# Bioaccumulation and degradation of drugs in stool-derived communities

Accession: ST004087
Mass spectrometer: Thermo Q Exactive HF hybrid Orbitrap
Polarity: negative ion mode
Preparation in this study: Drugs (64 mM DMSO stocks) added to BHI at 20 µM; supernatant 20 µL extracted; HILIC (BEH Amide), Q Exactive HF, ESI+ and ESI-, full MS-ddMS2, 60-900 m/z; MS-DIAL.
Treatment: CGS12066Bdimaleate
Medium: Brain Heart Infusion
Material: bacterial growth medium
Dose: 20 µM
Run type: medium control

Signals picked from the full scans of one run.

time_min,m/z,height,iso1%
1.43,182.057,1.9e5,-
1.43,256.838,1.8e5,-
1.43,274.130,1.6e5,-
1.43,255.099,1.6e5,-
1.43,336.130,1.5e5,-
1.43,264.074,1.5e5,-
1.43,133.078,1.2e6,-
1.43,313.141,4.1e5,-
1.43,367.162,3.1e5,-
1.43,203.082,3.0e5,-
1.43,96.008,2.3e5,-
1.43,232.975,2.0e5,-
1.43,306.120,1.8e5,-
1.43,270.059,1.3e5,-
1.43,467.215,1.3e5,-
1.44,202.072,2.6e5,-
1.44,257.078,2.1e5,-
1.44,198.077,2.0e5,-
1.45,408.145,1.6e5,-
1.45,224.054,1.5e5,-
1.45,225.024,1.4e5,-
1.45,213.088,1.9e5,-
1.46,159.046,5.1e5,-
1.46,246.088,4.6e5,-
1.46,125.035,1.4e5,-
1.46,126.066,1.4e5,-
1.46,301.012,1.3e5,-
1.47,216.088,1.5e6,12
1.47,125.046,8.9e5,-
1.47,182.996,5.5e5,-
1.47,369.131,3.6e5,17
1.47,152.035,3.0e5,-
1.47,247.044,2.8e5,-
1.47,332.021,2.7e5,-
1.47,259.094,1.9e5,-
1.47,250.030,1.7e5,-
1.47,298.104,1.5e5,-
1.47,344.146,1.3e5,-
1.47,248.033,5.1e5,-
1.47,346.115,4.7e5,22
1.47,258.062,4.4e5,-
1.47,339.123,1.7e5,-
1.47,323.014,1.6e5,-
1.49,326.050,4.2e5,-
1.49,398.193,2.3e5,-
1.49,454.184,6.2e5,22
1.49,248.023,4.4e5,-
1.49,310.120,3.5e5,-
1.49,333.083,2.4e5,-
1.49,300.073,1.9e5,-
1.49,218.026,1.6e5,-
1.49,152.996,1.3e5,-
1.49,168.102,1.3e5,-
1.50,316.107,4.2e5,-
1.50,311.169,1.5e5,-
1.50,439.184,1.4e5,-
1.51,119.034,1.1e6,-
1.51,179.034,1.7e5,-
1.51,245.045,1.7e5,-
1.51,181.061,1.3e5,-
1.52,270.066,4.6e5,-
1.52,128.959,1.7e5,-
1.52,137.035,1.6e5,-
1.52,325.184,1.3e5,-
1.52,224.104,2.4e5,-
1.52,199.061,2.4e5,-
1.52,223.020,2.3e5,-
1.52,183.041,1.7e5,-
1.52,86.993,1.5e5,-
1.53,196.072,6.4e5,9
1.53,200.056,3.9e5,-
1.53,241.047,2.8e5,-
1.53,176.082,2.5e5,-
1.53,235.926,2.2e5,-
1.53,204.993,1.4e5,-
1.54,424.176,8.2e5,-
1.54,100.933,6.6e5,-
1.54,252.948,2.4e5,-
1.54,291.200,2.1e5,-
1.54,155.046,1.8e5,-
1.54,296.042,1.6e5,-
1.54,232.939,1.4e5,-
1.55,189.033,1.1e6,-
1.55,184.043,3.2e5,-
1.55,305.216,1.6e5,-
1.55,342.027,1.5e5,-
1.55,270.110,1.3e5,-
1.56,215.103,8.0e5,11
1.56,214.108,3.4e5,-
1.56,264.088,1.8e5,-
1.56,431.161,1.8e5,-
1.56,362.092,1.5e5,-
1.56,271.021,1.4e5,-
1.56,470.160,3.0e5,22
1.56,376.181,2.9e5,-
1.56,277.184,2.4e5,-
1.56,500.225,2.1e5,-
1.56,457.231,2.1e5,-
1.56,348.076,1.8e5,-
1.56,430.220,1.7e5,-
1.56,460.230,1.6e5,-
1.56,425.179,1.4e5,-
1.57,172.061,1.2e6,8
1.57,133.079,5.8e5,-
1.57,302.092,4.6e5,-
1.57,261.079,3.0e5,-
1.57,357.080,1.5e5,-
1.58,236.056,5.9e5,17
1.58,128.071,3.9e5,-
1.58,389.168,3.0e5,-
1.58,155.011,1.4e5,-
1.59,61.987,8.3e5,-
1.59,177.022,8.0e5,-
1.59,314.136,1.9e5,-
1.59,381.116,1.4e5,-
1.59,437.124,1.4e5,-
1.59,163.006,1.3e5,-
1.59,247.063,1.0e6,13
1.59,239.077,9.4e5,-
1.59,414.188,3.7e5,-
1.59,191.002,3.7e5,-
1.59,321.109,3.6e5,-
1.59,446.215,3.3e5,-
1.59,147.026,3.0e5,-
1.59,364.146,2.3e5,-
1.59,187.022,2.2e5,-
1.59,165.019,2.0e5,-
1.60,101.024,8.0e5,-
1.60,129.019,7.4e5,-
1.60,222.063,3.6e5,-
1.60,246.067,2.6e5,-
1.60,174.022,1.9e5,-
1.60,73.029,1.8e5,-
1.60,189.040,1.8e5,-
1.60,292.997,1.5e5,-
1.60,286.061,1.5e5,-
1.60,522.176,1.5e5,-
1.61,254.089,9.3e5,-
1.61,393.134,8.1e5,-
1.61,188.056,7.4e5,-
1.61,218.960,6.0e5,-
1.61,362.150,4.6e5,-
1.61,233.028,3.6e5,-
1.61,127.000,3.3e5,-
1.61,478.186,2.8e5,-
1.61,128.996,2.3e5,-
1.61,410.134,2.0e5,-
1.61,233.154,1.9e5,-
1.61,183.077,1.5e5,-
1.61,653.352,1.5e5,-
1.61,160.061,1.0e6,-
1.61,181.017,3.1e5,-
1.61,383.144,2.3e5,-
1.61,159.007,2.3e5,-
1.61,330.052,1.9e5,-
1.61,139.006,1.8e5,-
1.61,402.188,1.7e5,-
1.61,80.964,1.7e5,-
1.61,133.611,1.4e5,-
1.61,221.024,1.3e5,-
1.62,372.160,3.5e5,-
1.62,440.166,3.3e5,-
1.62,327.078,1.9e5,-
1.62,458.178,1.6e5,-
1.62,345.131,1.4e5,-
1.62,450.189,1.3e5,-
1.62,337.122,1.3e5,-
1.63,277.096,1.0e6,16
1.63,60.279,6.7e5,-
1.63,180.052,5.7e5,-
1.63,94.994,5.7e5,-
1.63,325.081,5.5e5,-
1.63,285.055,5.5e5,-
1.63,376.174,5.0e5,-
1.63,341.045,3.8e5,-
1.63,614.287,3.0e5,-
1.63,100.003,1.8e5,-
1.63,294.120,1.5e5,-
1.63,458.215,1.4e5,-
1.63,197.129,1.4e6,-
1.63,469.231,7.9e5,20
1.63,60.280,7.2e5,-
1.63,268.105,5.7e5,-
1.63,242.117,5.5e5,-
1.63,505.229,4.1e5,26
1.63,387.050,3.8e5,-
1.63,197.042,3.4e5,-
1.63,243.044,2.6e5,-
1.63,527.182,2.4e5,-
1.63,382.047,2.0e5,-
1.63,419.150,1.9e5,-
1.63,616.299,1.9e5,-
1.63,120.811,1.8e5,-
1.63,257.006,1.7e5,-
1.63,120.814,1.6e5,-
1.63,536.310,1.6e5,-
1.63,403.172,1.5e5,-
1.63,134.484,1.5e5,-
1.63,379.118,1.4e5,-
1.63,779.293,1.3e5,-
